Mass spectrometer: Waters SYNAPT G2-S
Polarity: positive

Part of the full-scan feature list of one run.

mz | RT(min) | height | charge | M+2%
105.070 | 0.64 | 4.2e3 | - | -
271.083 | 0.64 | 4.1e3 | - | -
227.070 | 0.64 | 3.6e3 | - | -
148.076 | 0.64 | 3.5e3 | - | -
123.117 | 0.64 | 3.0e3 | - | -
176.107 | 0.66 | 5.1e3 | - | -
230.118 | 0.66 | 4.0e3 | - | -
173.132 | 0.66 | 3.8e3 | - | -
271.060 | 0.68 | 1.9e5 | 1 | -
164.071 | 0.68 | 2.9e4 | - | -
287.055 | 0.68 | 1.7e4 | 1 | -
176.071 | 0.68 | 9.7e3 | - | -
458.471 | 0.68 | 5.8e3 | 1 | -
173.108 | 0.68 | 4.6e3 | - | -
193.050 | 0.68 | 3.5e3 | - | -
160.077 | 0.68 | 3.3e3 | - | -
270.052 | 0.68 | 3.0e3 | - | -
165.055 | 0.68 | 2.9e3 | - | -
187.123 | 0.69 | 5.5e3 | - | -
353.032 | 0.69 | 4.3e3 | - | -
250.144 | 0.69 | 3.5e3 | - | -
246.113 | 0.69 | 3.4e3 | - | -
196.133 | 0.69 | 3.1e3 | - | -
134.060 | 0.71 | 3.1e5 | - | -
441.202 | 0.71 | 7.3e4 | - | -
128.107 | 0.71 | 2.8e4 | - | -
106.065 | 0.71 | 2.2e4 | - | -
177.102 | 0.71 | 9.4e3 | - | -
110.060 | 0.71 | 7.5e3 | - | -
118.065 | 0.71 | 6.4e3 | - | -
259.097 | 0.71 | 3.4e3 | - | -
162.055 | 0.73 | 4.5e4 | - | -
337.038 | 0.73 | 9.8e3 | - | -
140.071 | 0.73 | 7.0e3 | - | -
177.055 | 0.73 | 4.7e3 | - | -
196.097 | 0.73 | 3.7e3 | - | -
166.087 | 0.73 | 3.5e3 | - | -
144.046 | 0.73 | 3.2e3 | - | -
315.086 | 0.73 | 2.9e3 | - | -
209.129 | 0.75 | 5.1e4 | - | -
285.076 | 0.75 | 3.2e4 | 1 | -
351.017 | 0.75 | 2.6e4 | 1 | -
127.087 | 0.75 | 7.8e3 | - | -
152.071 | 0.75 | 6.5e3 | - | -
124.043 | 0.75 | 4.3e3 | - | -
211.145 | 0.75 | 3.9e3 | - | -
122.060 | 0.76 | 1.2e5 | - | -
202.017 | 0.76 | 9.4e4 | - | -
335.022 | 0.76 | 4.5e4 | - | -
301.071 | 0.76 | 1.9e4 | - | -
190.086 | 0.76 | 7.5e3 | - | -
151.123 | 0.76 | 4.3e3 | - | -
149.060 | 0.76 | 3.4e3 | - | -
201.162 | 0.76 | 3.3e3 | - | -
206.082 | 0.76 | 3.2e3 | - | -
227.140 | 0.76 | 2.8e3 | - | -
344.153 | 0.78 | 4.0e4 | - | -
327.201 | 0.78 | 3.9e4 | - | -
168.113 | 0.78 | 1.8e4 | - | -
166.050 | 0.78 | 1.2e4 | - | -
281.107 | 0.78 | 8.8e3 | - | -
219.138 | 0.78 | 8.5e3 | - | -
174.092 | 0.78 | 7.4e3 | - | -
349.184 | 0.78 | 6.9e3 | - | -
299.100 | 0.78 | 6.1e3 | - | -
126.022 | 0.78 | 5.9e3 | - | -
305.157 | 0.78 | 5.7e3 | - | -
237.124 | 0.78 | 5.5e3 | - | -
154.098 | 0.78 | 5.4e3 | - | -
108.045 | 0.78 | 5.0e3 | - | -
151.112 | 0.78 | 4.5e3 | - | -
348.184 | 0.78 | 4.4e3 | - | -
146.060 | 0.78 | 4.3e3 | - | -
137.060 | 0.78 | 4.1e3 | - | -
133.101 | 0.78 | 4.0e3 | - | -
153.055 | 0.78 | 3.8e3 | - | -
145.102 | 0.78 | 3.6e3 | - | -
137.096 | 0.78 | 3.6e3 | - | -
191.144 | 0.78 | 3.5e3 | - | -
163.112 | 0.78 | 3.4e3 | - | -
137.107 | 0.78 | 3.4e3 | - | -
168.080 | 0.78 | 3.4e3 | - | -
177.128 | 0.78 | 3.4e3 | - | -
235.108 | 0.78 | 3.3e3 | - | -
175.148 | 0.78 | 3.2e3 | - | -
135.081 | 0.78 | 3.2e3 | - | -
109.101 | 0.78 | 3.2e3 | - | -
189.102 | 0.78 | 3.2e3 | - | -
126.055 | 0.78 | 3.1e3 | - | -
179.107 | 0.78 | 3.0e3 | - | -
147.117 | 0.78 | 3.0e3 | - | -
216.139 | 0.78 | 2.9e3 | - | -
181.086 | 0.78 | 2.8e3 | - | -
301.218 | 0.78 | 2.8e3 | - | -
205.123 | 0.78 | 2.8e3 | - | -
217.123 | 0.78 | 2.8e3 | - | -
127.039 | 0.80 | 5.0e4 | 1 | -
234.149 | 0.80 | 1.9e4 | - | -
215.085 | 0.80 | 1.4e4 | - | -
298.201 | 0.80 | 1.1e4 | - | -
279.084 | 0.80 | 7.6e3 | - | -
237.149 | 0.80 | 6.3e3 | - | -
167.082 | 0.80 | 5.0e3 | - | -
342.137 | 0.80 | 4.6e3 | - | -
265.155 | 0.80 | 4.6e3 | - | -
313.071 | 0.80 | 4.3e3 | - | -
191.107 | 0.80 | 3.7e3 | - | -
149.096 | 0.80 | 3.6e3 | - | -
197.129 | 0.80 | 3.6e3 | - | -
189.128 | 0.80 | 3.5e3 | - | -
235.134 | 0.80 | 3.5e3 | - | -
356.243 | 0.80 | 3.4e3 | - | -
211.108 | 0.80 | 3.3e3 | - | -
282.119 | 0.80 | 3.2e3 | - | -
231.140 | 0.80 | 3.1e3 | - | -
268.154 | 0.80 | 3.0e3 | - | -
195.102 | 0.80 | 2.9e3 | - | -
358.258 | 0.80 | 2.7e3 | - | -
400.269 | 0.81 | 1.8e4 | 1 | -
411.184 | 0.81 | 1.6e4 | - | -
244.155 | 0.81 | 5.0e3 | - | -
239.140 | 0.81 | 4.8e3 | - | -
394.150 | 0.81 | 4.7e3 | - | -
266.138 | 0.81 | 4.5e3 | - | -
134.096 | 0.81 | 3.3e3 | - | -
223.144 | 0.81 | 3.0e3 | - | -
245.096 | 0.84 | 1.6e4 | - | -
398.254 | 0.84 | 1.5e4 | 1 | -
252.160 | 0.84 | 5.7e3 | 1 | -
166.123 | 0.84 | 4.0e3 | - | -
256.155 | 0.84 | 3.8e3 | - | -
325.151 | 0.84 | 3.4e3 | - | -
278.138 | 0.84 | 2.9e3 | - | -
153.066 | 0.86 | 3.2e4 | 1 | -
310.163 | 0.86 | 2.1e4 | 1 | -
188.074 | 0.86 | 1.4e4 | 1 | -
270.170 | 0.86 | 1.2e4 | 1 | -
154.050 | 0.86 | 1.2e4 | - | -
168.066 | 0.86 | 3.6e3 | - | -
462.267 | 0.86 | 3.2e3 | - | -
208.097 | 0.86 | 2.7e3 | - | -
211.119 | 0.88 | 1.1e4 | - | -
242.139 | 0.88 | 2.7e3 | - | -
213.124 | 0.89 | 3.1e3 | - | -
131.049 | 0.93 | 6.8e3 | - | -
103.054 | 0.93 | 5.1e3 | - | -
136.040 | 1.03 | 5.9e4 | 1 | 1
684.203 | 1.03 | 3.9e3 | 1 | -
610.184 | 1.05 | 3.2e3 | 1 | 49
298.097 | 1.07 | 7.2e3 | - | -
136.062 | 1.07 | 7.1e3 | - | -
181.098 | 1.07 | 5.6e3 | 1 | -
758.222 | 1.07 | 3.1e3 | - | -
332.332 | 1.08 | 4.8e4 | - | -
199.108 | 1.08 | 4.7e3 | - | -
140.071 | 1.11 | 3.8e3 | - | -
154.098 | 1.13 | 6.3e3 | 1 | -
374.254 | 1.13 | 5.9e3 | 1 | -
183.113 | 1.13 | 5.2e3 | 1 | -
184.097 | 1.13 | 4.1e3 | - | -
125.071 | 1.13 | 3.5e3 | - | -
167.093 | 1.15 | 2.5e4 | 1 | -
246.134 | 1.15 | 5.1e3 | - | -
152.071 | 1.15 | 4.5e3 | - | -
308.147 | 1.15 | 3.4e3 | - | -
140.082 | 1.16 | 1.5e4 | 1 | -
139.098 | 1.18 | 5.2e3 | - | -
122.071 | 1.18 | 3.4e3 | - | -
150.055 | 1.20 | 1.1e4 | - | -
292.152 | 1.20 | 3.1e3 | - | -
343.116 | 1.20 | 3.1e3 | 1 | -
327.141 | 1.20 | 2.7e3 | 1 | -
317.039 | 1.23 | 3.7e3 | 1 | 16
301.066 | 1.23 | 3.6e3 | 1 | 13
278.136 | 1.23 | 3.5e3 | 1 | -
310.164 | 1.25 | 5.3e3 | 1 | -
251.092 | 1.25 | 5.2e3 | - | -
289.116 | 1.32 | 3.1e3 | - | -
293.136 | 1.33 | 2.8e3 | 1 | -
161.108 | 1.35 | 1.2e4 | 1 | -
235.119 | 1.38 | 1.3e4 | 1 | -
197.129 | 1.41 | 6.0e3 | - | -
321.060 | 1.43 | 3.2e3 | 1 | -
319.127 | 1.45 | 3.0e3 | - | -
255.066 | 1.47 | 8.1e3 | 1 | -
327.048 | 1.47 | 4.6e3 | 1 | -
252.121 | 1.47 | 3.4e3 | - | -
311.074 | 1.48 | 9.9e3 | 1 | -
130.087 | 1.48 | 3.5e3 | - | -
151.062 | 1.52 | 4.8e3 | - | -
127.039 | 1.52 | 3.9e3 | - | -
136.062 | 1.53 | 6.3e4 | 1 | -
332.332 | 1.53 | 4.7e4 | 1 | 3
360.363 | 1.53 | 3.0e4 | 1 | -
155.082 | 1.53 | 3.8e3 | - | -
257.114 | 1.53 | 2.8e3 | 1 | -
139.050 | 1.55 | 5.1e4 | 1 | 1
268.104 | 1.55 | 2.5e4 | 1 | 2
144.081 | 1.55 | 7.0e3 | 1 | -
304.300 | 1.55 | 2.7e3 | 1 | -
150.055 | 1.67 | 2.8e3 | - | -
116.107 | 1.75 | 8.4e3 | 1 | -
149.071 | 1.75 | 2.9e3 | - | -
177.103 | 1.77 | 7.4e4 | 1 | 1
150.078 | 1.80 | 2.9e3 | - | -
149.107 | 1.82 | 3.7e4 | 1 | -
184.064 | 1.92 | 8.9e3 | - | -
222.020 | 1.92 | 4.9e3 | - | -
115.070 | 1.92 | 3.9e3 | - | -
104.107 | 1.93 | 3.2e3 | - | -
142.086 | 1.95 | 4.9e3 | 1 | -
227.125 | 1.97 | 3.9e3 | - | -
114.066 | 1.99 | 8.8e4 | - | -
130.123 | 2.00 | 9.6e3 | 1 | -
183.113 | 2.02 | 3.0e3 | 1 | -
121.065 | 2.09 | 4.3e3 | 1 | -
150.055 | 2.11 | 5.9e3 | 1 | -
118.065 | 2.11 | 5.1e3 | 1 | -
112.050 | 2.12 | 9.4e3 | - | -
258.108 | 2.12 | 3.9e3 | 1 | -
129.102 | 2.12 | 3.7e3 | - | -
300.216 | 2.14 | 2.7e3 | - | -
166.087 | 2.16 | 5.2e3 | 1 | -
180.102 | 2.16 | 3.9e3 | 1 | -
166.072 | 2.19 | 1.1e5 | 1 | 1
149.046 | 2.19 | 6.7e3 | - | -
259.078 | 2.19 | 4.3e3 | - | -
316.211 | 2.19 | 3.4e3 | 1 | -
124.050 | 2.19 | 2.9e3 | - | -
457.088 | 2.20 | 6.2e3 | 1 | 10
180.087 | 2.20 | 4.3e3 | - | -
297.057 | 2.20 | 4.2e3 | 1 | -
190.050 | 2.22 | 1.7e4 | 1 | -
366.154 | 2.22 | 1.1e4 | 1 | -
275.110 | 2.22 | 6.8e3 | 1 | -
130.065 | 2.22 | 6.2e3 | - | -
519.111 | 2.22 | 4.3e3 | 1 | -
170.092 | 2.22 | 2.9e3 | 1 | -
126.066 | 2.24 | 5.2e3 | - | -
441.114 | 2.24 | 3.4e3 | 1 | -
190.123 | 2.24 | 2.7e3 | - | -
144.044 | 2.25 | 6.9e3 | 1 | -
174.149 | 2.25 | 6.5e3 | 1 | -
179.081 | 2.25 | 6.0e3 | - | -
172.039 | 2.25 | 3.4e3 | 1 | -
226.082 | 2.25 | 3.1e3 | - | -
227.102 | 2.27 | 4.9e3 | 1 | 13
139.050 | 2.27 | 3.9e3 | - | -
162.055 | 2.27 | 3.1e3 | 1 | -
137.046 | 2.29 | 6.9e3 | - | -
243.101 | 2.31 | 5.5e3 | 1 | 7
436.158 | 2.34 | 4.5e3 | 1 | 10
383.111 | 2.34 | 3.1e3 | 1 | -
684.200 | 2.36 | 3.6e3 | 1 | 47
200.128 | 2.39 | 7.0e3 | 1 | -
130.122 | 2.39 | 6.9e3 | - | -
112.112 | 2.39 | 3.8e3 | 1 | -
131.049 | 2.41 | 4.8e3 | 1 | -
410.179 | 2.41 | 3.9e3 | 1 | -
103.054 | 2.41 | 2.7e3 | - | -
165.102 | 2.43 | 2.7e4 | 1 | -
159.051 | 2.47 | 5.1e3 | - | -
317.094 | 2.51 | 4.5e3 | 1 | -
475.137 | 2.51 | 2.7e3 | 1 | -
273.075 | 2.57 | 1.0e4 | 1 | -
493.278 | 2.59 | 9.8e3 | 1 | 5
449.106 | 2.61 | 3.2e3 | - | -
160.133 | 2.66 | 6.5e3 | 1 | -
179.118 | 2.66 | 4.6e3 | 1 | -
758.219 | 2.66 | 3.0e3 | 1 | 66
138.055 | 2.72 | 2.0e4 | 1 | -
334.121 | 2.72 | 3.9e3 | 1 | -
176.077 | 2.72 | 3.0e3 | - | -
297.143 | 2.74 | 3.8e3 | 1 | -
279.133 | 2.74 | 2.7e3 | 1 | -
190.049 | 2.77 | 1.2e4 | 1 | -
170.081 | 2.77 | 4.7e3 | 1 | -
118.065 | 2.81 | 9.5e3 | 1 | -
150.091 | 2.81 | 7.0e3 | 1 | -
271.059 | 2.83 | 6.9e3 | 1 | -
105.033 | 2.84 | 7.1e3 | 1 | -
447.090 | 2.84 | 5.9e3 | - | -
377.144 | 2.86 | 6.4e3 | 1 | 6
148.133 | 2.86 | 6.4e3 | 1 | -
180.065 | 2.86 | 3.5e3 | 1 | -
270.169 | 2.88 | 3.0e3 | 1 | -
104.107 | 2.93 | 1.4e4 | 1 | -
180.101 | 2.95 | 2.7e3 | - | -
130.065 | 2.99 | 9.0e3 | 1 | -
160.133 | 3.01 | 4.1e3 | - | -
195.112 | 3.04 | 5.6e3 | 1 | -
124.075 | 3.08 | 3.1e3 | 1 | -
499.054 | 3.13 | 3.4e3 | - | -
338.049 | 3.15 | 3.8e3 | - | -
446.051 | 3.16 | 4.5e3 | 1 | 64
444.054 | 3.16 | 3.8e3 | - | -
297.143 | 3.28 | 5.2e3 | 1 | -
489.100 | 3.28 | 2.9e3 | 1 | -
313.069 | 3.28 | 2.9e3 | - | -
116.107 | 3.30 | 8.6e3 | 1 | -
316.211 | 3.30 | 2.8e3 | 1 | -
366.153 | 3.31 | 2.1e4 | 1 | 4
190.122 | 3.31 | 5.2e3 | 1 | -
332.330 | 3.33 | 3.7e4 | - | -
360.361 | 3.33 | 2.4e4 | - | -
137.045 | 3.33 | 5.3e3 | - | -
124.039 | 3.35 | 5.8e3 | 1 | -
263.138 | 3.36 | 1.2e4 | 1 | -
319.125 | 3.36 | 1.1e4 | 1 | -
175.123 | 3.36 | 8.6e3 | 1 | 3
335.100 | 3.36 | 6.0e3 | 1 | 9
237.123 | 3.36 | 5.5e3 | 1 | -
251.138 | 3.36 | 4.1e3 | 1 | -
207.112 | 3.36 | 3.3e3 | - | -
148.112 | 3.36 | 3.3e3 | - | -
192.102 | 3.36 | 2.9e3 | - | -
219.112 | 3.36 | 2.8e3 | - | -
333.333 | 3.38 | 8.2e3 | - | -
279.133 | 3.38 | 8.0e3 | 1 | -
361.364 | 3.38 | 5.8e3 | - | -
116.070 | 3.38 | 4.2e3 | 1 | -
374.252 | 3.42 | 6.3e3 | 1 | -
152.056 | 3.42 | 3.4e3 | - | -
146.060 | 3.42 | 2.9e3 | 1 | -
280.164 | 3.43 | 7.3e3 | 1 | -
301.211 | 3.43 | 6.4e3 | 1 | -
232.154 | 3.45 | 3.6e3 | - | -
304.299 | 3.47 | 2.9e3 | 1 | -
243.101 | 3.50 | 9.6e3 | 1 | -
383.111 | 3.50 | 5.2e3 | 1 | -
436.158 | 3.53 | 8.6e3 | 1 | -
273.075 | 3.55 | 1.2e4 | 1 | -
519.111 | 3.55 | 7.5e3 | 1 | 8
449.106 | 3.55 | 6.2e3 | 1 | 5
180.099 | 3.62 | 6.1e3 | 1 | -
165.102 | 3.63 | 3.3e3 | - | -
271.060 | 3.68 | 1.5e4 | 1 | 3
447.091 | 3.68 | 1.4e4 | 1 | -
196.073 | 3.68 | 5.0e3 | 1 | 12
315.227 | 3.68 | 4.5e3 | 1 | -
158.117 | 3.70 | 5.9e5 | 1 | -
110.060 | 3.70 | 5.4e3 | - | -
280.165 | 3.74 | 5.9e3 | 1 | -
181.086 | 3.77 | 3.1e3 | 1 | -
144.081 | 3.80 | 3.0e3 | 1 | -
132.102 | 3.83 | 5.4e3 | - | -
150.077 | 3.85 | 1.3e4 | 1 | -
282.119 | 3.85 | 9.9e3 | 1 | 4
257.080 | 3.85 | 7.5e3 | 1 | -
433.111 | 3.85 | 2.7e3 | 1 | -
120.081 | 3.87 | 6.3e3 | 1 | -
206.044 | 3.90 | 1.3e4 | 1 | -
301.211 | 3.95 | 8.8e3 | 1 | 3
166.084 | 3.95 | 7.5e3 | 1 | -
503.116 | 3.95 | 6.2e3 | 1 | -
157.076 | 3.95 | 2.7e3 | - | -
182.058 | 3.97 | 9.4e3 | 1 | 4
188.070 | 3.97 | 3.9e3 | 1 | -
287.196 | 4.02 | 2.0e4 | - | -
285.075 | 4.04 | 1.0e4 | 1 | 2
461.106 | 4.04 | 5.8e3 | 1 | 4
118.086 | 4.08 | 4.4e4 | 1 | -
255.065 | 4.08 | 4.3e4 | 1 | 2
431.096 | 4.08 | 4.2e4 | 1 | 4
288.199 | 4.08 | 3.1e3 | 1 | -
261.180 | 4.08 | 3.0e3 | 1 | -
144.102 | 4.12 | 1.1e6 | 1 | -
152.057 | 4.12 | 4.6e3 | - | -
202.118 | 4.14 | 2.9e3 | 1 | -
220.118 | 4.20 | 8.7e3 | 1 | -
202.108 | 4.20 | 4.7e3 | - | -
148.133 | 4.20 | 4.3e3 | 1 | -
162.055 | 4.20 | 3.3e3 | 1 | -
240.109 | 4.20 | 3.0e3 | - | -
184.096 | 4.20 | 2.9e3 | - | -
330.059 | 4.22 | 1.0e4 | 1 | 3
271.060 | 4.22 | 5.3e3 | 1 | -
112.076 | 4.22 | 2.9e3 | 1 | -
104.107 | 4.26 | 1.4e4 | 1 | -
126.022 | 4.29 | 4.1e4 | 1 | 4
501.064 | 4.29 | 2.5e4 | 1 | 18
251.036 | 4.29 | 2.2e4 | 1 | 7
376.050 | 4.29 | 2.1e4 | 1 | 13
751.093 | 4.29 | 1.9e4 | 1 | 27
626.079 | 4.29 | 1.9e4 | 1 | 23
257.080 | 4.29 | 1.0e4 | 1 | 4
126.091 | 4.29 | 7.6e3 | - | -
813.600 | 4.29 | 5.9e3 | 2 | -
108.011 | 4.29 | 5.5e3 | 1 | 5
688.586 | 4.29 | 5.4e3 | - | -
814.599 | 4.29 | 4.9e3 | 1 | -
689.584 | 4.29 | 3.9e3 | 1 | -
751.593 | 4.29 | 3.2e3 | 1 | -
195.113 | 4.31 | 2.2e4 | 1 | -
773.075 | 4.31 | 3.0e3 | 1 | 32
176.164 | 4.35 | 4.9e4 | 1 | -
273.075 | 4.35 | 3.5e3 | - | -
144.102 | 4.37 | 4.2e4 | - | -
171.149 | 4.37 | 3.3e3 | - | -
140.071 | 4.39 | 2.4e4 | 1 | 1
